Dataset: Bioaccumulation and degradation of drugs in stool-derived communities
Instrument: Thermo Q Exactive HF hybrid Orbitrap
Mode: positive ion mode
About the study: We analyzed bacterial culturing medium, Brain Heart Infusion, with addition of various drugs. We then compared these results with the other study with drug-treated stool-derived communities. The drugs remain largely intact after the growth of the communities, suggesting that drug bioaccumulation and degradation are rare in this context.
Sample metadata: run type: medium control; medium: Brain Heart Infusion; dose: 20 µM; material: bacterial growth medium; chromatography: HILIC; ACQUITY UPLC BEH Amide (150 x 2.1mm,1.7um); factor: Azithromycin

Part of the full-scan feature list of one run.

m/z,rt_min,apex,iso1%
163.0472,2.53,4.1e5,-
725.2853,2.53,3.7e5,-
146.1176,2.53,4.0e6,7
236.0715,2.53,1.9e6,11
369.0622,2.53,1.6e6,-
345.1011,2.53,1.1e6,-
437.0496,2.53,8.0e5,-
399.2351,2.53,7.1e5,-
206.0400,2.53,6.4e5,-
519.1861,2.53,6.3e5,-
381.0624,2.53,6.2e5,-
331.0852,2.53,6.1e5,-
555.2452,2.53,5.5e5,-
338.1186,2.53,4.9e5,-
338.1693,2.53,4.6e5,-
274.0273,2.53,4.3e5,-
342.0150,2.53,3.6e5,-
577.2270,2.53,3.4e5,-
301.0747,2.54,2.6e6,-
433.2422,2.54,1.7e6,-
497.2042,2.54,1.6e6,22
445.9635,2.54,1.6e6,-
277.1134,2.54,1.2e6,-
376.1869,2.54,1.1e6,-
513.9508,2.54,8.8e5,-
521.1597,2.54,8.5e5,-
313.0745,2.54,7.3e5,-
263.0978,2.54,7.3e5,-
363.9966,2.54,7.1e5,-
449.0498,2.54,7.0e5,-
340.1843,2.54,6.2e5,-
116.0925,2.54,5.0e5,-
581.9386,2.54,4.9e5,-
589.1464,2.54,4.6e5,-
398.1275,2.54,4.6e5,-
424.2168,2.54,4.3e5,-
351.9969,2.54,4.3e5,-
402.1239,2.54,4.1e5,-
304.1244,2.54,4.1e5,-
343.0491,2.54,4.0e5,-
541.1676,2.54,3.9e5,-
148.0345,2.55,3.4e6,-
228.0218,2.55,2.9e6,-
377.9761,2.55,2.9e6,-
296.0093,2.55,2.3e6,-
499.1775,2.55,2.1e6,23
180.0744,2.55,1.4e6,-
216.0219,2.55,1.2e6,-
249.0847,2.55,9.3e5,-
330.1401,2.55,7.8e5,-
296.1583,2.55,7.0e5,-
284.0094,2.55,5.7e5,-
431.9842,2.55,5.0e5,-
265.0594,2.55,4.5e5,-
300.1204,2.55,3.6e5,-
372.1130,2.55,3.3e5,-
255.1317,2.55,1.6e6,-
209.0921,2.55,8.9e5,-
105.0679,2.55,7.3e5,-
379.0464,2.55,6.7e5,-
461.0130,2.55,6.2e5,-
394.1585,2.55,5.7e5,-
215.0403,2.55,5.0e5,-
102.0916,2.55,3.6e5,-
115.7212,2.55,3.5e5,-
477.1958,2.56,4.6e6,22
475.2224,2.56,2.2e6,19
311.0590,2.56,2.1e6,-
221.0955,2.56,1.9e6,-
272.1604,2.56,1.6e6,-
393.0258,2.56,1.2e6,-
274.1762,2.56,9.5e5,-
491.2503,2.56,9.3e5,-
318.2021,2.56,8.6e5,-
153.0659,2.56,8.2e5,-
380.1428,2.56,8.1e5,-
552.2152,2.56,8.0e5,-
245.1496,2.56,7.9e5,-
271.0400,2.56,7.2e5,-
402.2346,2.56,6.7e5,-
299.0592,2.56,6.5e5,-
536.2693,2.56,5.8e5,-
382.1954,2.56,5.5e5,-
467.1751,2.56,4.9e5,-
648.2629,2.56,4.0e5,-
150.9978,2.56,4.0e5,-
324.0589,2.56,3.9e5,-
116.4219,2.56,3.5e5,-
440.1275,2.56,3.4e5,-
373.1592,2.56,3.4e5,-
604.2973,2.57,4.5e6,41
184.0944,2.57,3.5e6,-
354.0771,2.57,3.4e6,-
325.0383,2.57,2.7e6,-
247.0802,2.57,2.5e6,12
205.0683,2.57,2.4e6,-
303.0563,2.57,2.2e6,18
167.0815,2.57,2.0e6,-
227.1026,2.57,2.0e6,-
530.2333,2.57,1.8e6,23
